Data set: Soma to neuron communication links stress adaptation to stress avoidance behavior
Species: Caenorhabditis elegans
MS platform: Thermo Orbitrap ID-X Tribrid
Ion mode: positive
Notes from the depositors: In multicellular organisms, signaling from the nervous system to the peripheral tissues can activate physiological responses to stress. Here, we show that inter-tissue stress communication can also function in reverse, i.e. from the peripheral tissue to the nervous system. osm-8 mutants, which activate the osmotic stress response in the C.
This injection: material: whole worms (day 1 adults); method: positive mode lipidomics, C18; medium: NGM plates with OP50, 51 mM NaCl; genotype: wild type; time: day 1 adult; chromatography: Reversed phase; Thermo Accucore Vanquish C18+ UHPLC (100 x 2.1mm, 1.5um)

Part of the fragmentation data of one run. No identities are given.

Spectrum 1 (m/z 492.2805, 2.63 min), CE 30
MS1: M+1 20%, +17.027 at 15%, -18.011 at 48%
strong (>30%): 99.044 88.112 93.070 327.166 77.984 73.906

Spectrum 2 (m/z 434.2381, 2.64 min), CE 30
strong (>30%): 88.112 99.044 375.254 74.096 111.081

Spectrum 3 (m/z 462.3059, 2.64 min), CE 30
strong (>30%): 88.112 184.073 99.044 102.128 399.997 102.092

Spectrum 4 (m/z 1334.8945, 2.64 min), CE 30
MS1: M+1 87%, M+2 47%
strong (>30%): 1334.895
medium (5-30%): 184.170 385.271 668.447 750.521 467.346 951.621 1033.698 302.195 166.159

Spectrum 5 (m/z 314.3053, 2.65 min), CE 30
strong (>30%): 296.296 60.044 81.089 199.175 241.227 221.115

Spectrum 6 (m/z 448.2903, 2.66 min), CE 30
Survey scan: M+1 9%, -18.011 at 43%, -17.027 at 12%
strong (>30%): 88.112 97.064
medium (5-30%): 54.010 115.075

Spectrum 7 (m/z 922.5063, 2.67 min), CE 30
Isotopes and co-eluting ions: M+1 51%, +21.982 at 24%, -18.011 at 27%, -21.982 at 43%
strong (>30%): 184.073

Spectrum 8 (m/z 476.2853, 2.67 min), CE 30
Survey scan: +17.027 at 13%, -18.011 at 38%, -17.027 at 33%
strong (>30%): 88.112 109.942 95.087 296.905 201.828 269.284

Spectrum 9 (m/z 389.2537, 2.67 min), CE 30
strong (>30%): 123.117 102.091 59.060 202.108 216.124 300.173 81.070 190.097 301.353 198.195

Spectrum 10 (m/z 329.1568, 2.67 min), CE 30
strong (>30%): 187.111 329.158 138.066 269.187 72.980 87.949 262.198

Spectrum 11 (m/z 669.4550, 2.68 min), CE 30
strong (>30%): 184.073
medium (5-30%): 102.091
weak (<5%): 86.096 98.136 392.293 309.019 101.068

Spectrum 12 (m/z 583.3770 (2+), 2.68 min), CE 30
strong (>30%): 583.377 216.123 123.117
medium (5-30%): 476.317 375.767 982.581 202.107 476.819 868.551 334.728

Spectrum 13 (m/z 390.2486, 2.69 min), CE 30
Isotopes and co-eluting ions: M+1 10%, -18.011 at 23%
strong (>30%): 88.112 149.023 123.116 206.130 74.096 123.080 97.065

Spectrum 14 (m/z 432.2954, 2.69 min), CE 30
strong (>30%): 119.086 88.112 111.116 135.080
medium (5-30%): 97.065 110.941 231.122 403.292

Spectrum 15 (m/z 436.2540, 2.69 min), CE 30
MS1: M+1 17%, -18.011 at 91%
strong (>30%): 88.112 317.072 262.215 105.929

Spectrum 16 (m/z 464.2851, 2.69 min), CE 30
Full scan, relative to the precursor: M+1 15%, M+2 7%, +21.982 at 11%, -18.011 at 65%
strong (>30%): 184.074 379.733 191.537 73.769 99.383 93.007 140.791 71.777

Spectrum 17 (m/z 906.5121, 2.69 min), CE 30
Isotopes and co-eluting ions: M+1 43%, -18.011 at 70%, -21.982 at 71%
strong (>30%): 184.073

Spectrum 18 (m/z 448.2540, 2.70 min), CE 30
strong (>30%): 88.112 97.065
medium (5-30%): 159.528 270.915

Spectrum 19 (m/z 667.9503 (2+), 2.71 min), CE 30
strong (>30%): 667.950
medium (5-30%): 517.356 1151.731 184.169 476.317 517.857 1152.733 868.552 385.269 184.073

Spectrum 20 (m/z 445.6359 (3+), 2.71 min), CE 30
strong (>30%): 334.728 445.636 585.376 202.108 335.231 576.373
medium (5-30%): 576.873 234.179 284.683 485.288

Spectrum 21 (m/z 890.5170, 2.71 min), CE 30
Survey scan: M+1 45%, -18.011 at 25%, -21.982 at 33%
strong (>30%): 184.073

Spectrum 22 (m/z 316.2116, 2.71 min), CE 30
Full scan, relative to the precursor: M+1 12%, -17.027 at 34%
strong (>30%): 316.213 102.092 172.872 88.112 228.824 86.938

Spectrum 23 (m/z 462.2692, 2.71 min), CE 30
strong (>30%): 88.112 97.064 367.891 123.080 447.997 102.127

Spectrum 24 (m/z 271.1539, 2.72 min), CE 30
strong (>30%): 149.132 167.107 123.149 238.759 98.112

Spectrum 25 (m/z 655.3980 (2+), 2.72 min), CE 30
strong (>30%): 655.399 216.124 184.074
medium (5-30%): 924.063 729.420 621.672 498.941 237.995 342.709 225.115

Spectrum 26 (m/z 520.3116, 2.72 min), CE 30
strong (>30%): 184.073 104.107
medium (5-30%): 502.329 184.093
weak (<5%): 86.096 317.952 336.257 83.085 80.055 222.913

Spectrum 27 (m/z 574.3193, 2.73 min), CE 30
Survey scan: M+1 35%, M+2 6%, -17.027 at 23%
strong (>30%): 119.085
medium (5-30%): 271.136
weak (<5%): 133.065 88.112 189.057 185.099 484.358

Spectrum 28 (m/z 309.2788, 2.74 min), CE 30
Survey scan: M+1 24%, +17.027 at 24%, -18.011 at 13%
strong (>30%): 137.133 155.143 309.281 109.101 123.116 151.148 69.070
medium (5-30%): 95.085 217.196 111.117

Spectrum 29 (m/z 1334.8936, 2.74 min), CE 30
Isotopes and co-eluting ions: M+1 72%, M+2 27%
strong (>30%): 1334.891
medium (5-30%): 184.170 467.347 668.455 951.630 385.269 750.531 1033.701 202.106 166.159

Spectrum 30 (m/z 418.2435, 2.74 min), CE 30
strong (>30%): 88.112 123.080 74.096 98.886 97.065 408.097

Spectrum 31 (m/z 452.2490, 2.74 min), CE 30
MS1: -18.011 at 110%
strong (>30%): 184.073 89.060 239.151 99.044 146.870 66.901 101.025 228.821 345.067

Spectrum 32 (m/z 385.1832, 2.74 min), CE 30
strong (>30%): 109.065 97.065 123.042 59.060 278.146 123.118 123.080 80.073

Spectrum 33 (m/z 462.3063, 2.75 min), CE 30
strong (>30%): 88.112 102.128 59.060 123.081 97.065 99.044

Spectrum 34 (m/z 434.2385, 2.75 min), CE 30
strong (>30%): 280.263 88.112 97.065 59.060 63.980 212.152

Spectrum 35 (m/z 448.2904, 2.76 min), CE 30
strong (>30%): 88.112 123.081 75.726 90.219
medium (5-30%): 115.513

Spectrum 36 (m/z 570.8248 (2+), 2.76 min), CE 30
strong (>30%): 216.123 133.086 123.117
medium (5-30%): 570.826 463.764 202.108 363.215 356.703 177.113 843.457

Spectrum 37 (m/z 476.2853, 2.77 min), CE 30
strong (>30%): 88.112 75.325 123.117 410.205 66.581

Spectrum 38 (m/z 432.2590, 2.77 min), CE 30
strong (>30%): 88.112 119.085 135.080 160.850 191.194
medium (5-30%): 119.978

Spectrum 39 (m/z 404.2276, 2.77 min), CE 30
strong (>30%): 88.112 59.060 321.135 82.871

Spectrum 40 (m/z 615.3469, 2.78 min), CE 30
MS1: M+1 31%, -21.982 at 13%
strong (>30%): 89.060 133.086 136.631 135.557 76.706 75.418 109.652

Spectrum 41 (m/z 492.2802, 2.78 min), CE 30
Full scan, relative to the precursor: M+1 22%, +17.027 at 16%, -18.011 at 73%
strong (>30%): 97.064 113.060 99.044 129.013 194.009

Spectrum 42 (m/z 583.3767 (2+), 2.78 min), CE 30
strong (>30%): 583.377 216.123 476.317
medium (5-30%): 123.117 982.584 375.767 476.819 202.107 334.727 485.285

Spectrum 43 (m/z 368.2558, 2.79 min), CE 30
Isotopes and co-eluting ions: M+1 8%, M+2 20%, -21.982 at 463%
strong (>30%): 368.259 184.073
medium (5-30%): 95.085 179.408 52.231 53.226 89.514 162.267 56.152 74.462

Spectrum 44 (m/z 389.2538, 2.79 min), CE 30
strong (>30%): 102.091 123.116 202.107 193.138 59.060 216.124 317.879 172.808 88.112 81.962

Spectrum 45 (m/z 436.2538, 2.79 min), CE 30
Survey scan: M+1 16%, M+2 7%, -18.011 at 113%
strong (>30%): 147.118 108.969 97.065 354.212 60.075

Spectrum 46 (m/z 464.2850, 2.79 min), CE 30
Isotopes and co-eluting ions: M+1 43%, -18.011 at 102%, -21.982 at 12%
strong (>30%): 185.987 184.073 88.112 197.055 59.060 457.843 364.201 167.032

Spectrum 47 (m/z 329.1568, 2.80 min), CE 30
strong (>30%): 233.873 117.224 51.182 51.186 295.255 72.594

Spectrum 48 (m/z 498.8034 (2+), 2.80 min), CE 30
strong (>30%): 216.123 391.743 498.803 123.117
medium (5-30%): 699.408 284.684 485.289 291.194 202.108 285.186

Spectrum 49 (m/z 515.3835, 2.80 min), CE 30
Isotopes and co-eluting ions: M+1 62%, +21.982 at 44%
strong (>30%): 184.074 104.107 515.386 88.112 222.021 323.913
medium (5-30%): 308.791 108.924

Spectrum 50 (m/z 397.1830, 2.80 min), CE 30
strong (>30%): 99.882

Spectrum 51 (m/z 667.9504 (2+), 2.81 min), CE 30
strong (>30%): 667.950
medium (5-30%): 1151.728 517.356 184.169 868.553 476.317 184.073 1152.737 517.857 202.107

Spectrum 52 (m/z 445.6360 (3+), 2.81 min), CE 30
strong (>30%): 445.637 334.726 335.231 585.374 202.108
medium (5-30%): 1308.822 260.447 239.306

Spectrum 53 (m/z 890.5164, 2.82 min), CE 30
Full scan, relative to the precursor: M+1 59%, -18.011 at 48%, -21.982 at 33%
strong (>30%): 184.073

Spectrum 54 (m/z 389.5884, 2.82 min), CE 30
strong (>30%): 88.112 59.060 169.086 109.100 99.045 226.253 107.972

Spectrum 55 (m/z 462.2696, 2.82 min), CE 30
strong (>30%): 88.112 69.004 283.011 228.305 51.785

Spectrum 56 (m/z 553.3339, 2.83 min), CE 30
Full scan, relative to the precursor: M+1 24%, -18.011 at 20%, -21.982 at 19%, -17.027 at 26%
strong (>30%): 553.339
medium (5-30%): 59.060 490.048 81.936 165.841 71.056 86.007 286.078

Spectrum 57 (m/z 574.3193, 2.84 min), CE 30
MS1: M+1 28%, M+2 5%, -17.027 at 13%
strong (>30%): 119.085
medium (5-30%): 271.136 133.065

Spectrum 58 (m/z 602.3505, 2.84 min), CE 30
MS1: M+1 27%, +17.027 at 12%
strong (>30%): 119.085
medium (5-30%): 271.135 133.065
weak (<5%): 185.099 129.054

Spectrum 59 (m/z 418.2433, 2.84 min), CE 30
strong (>30%): 88.112 99.044 59.060 168.959 74.088 60.080 367.098

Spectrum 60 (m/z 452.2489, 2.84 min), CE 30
strong (>30%): 89.059 133.086 418.987 163.996 239.151 132.957 133.864 286.815 50.973
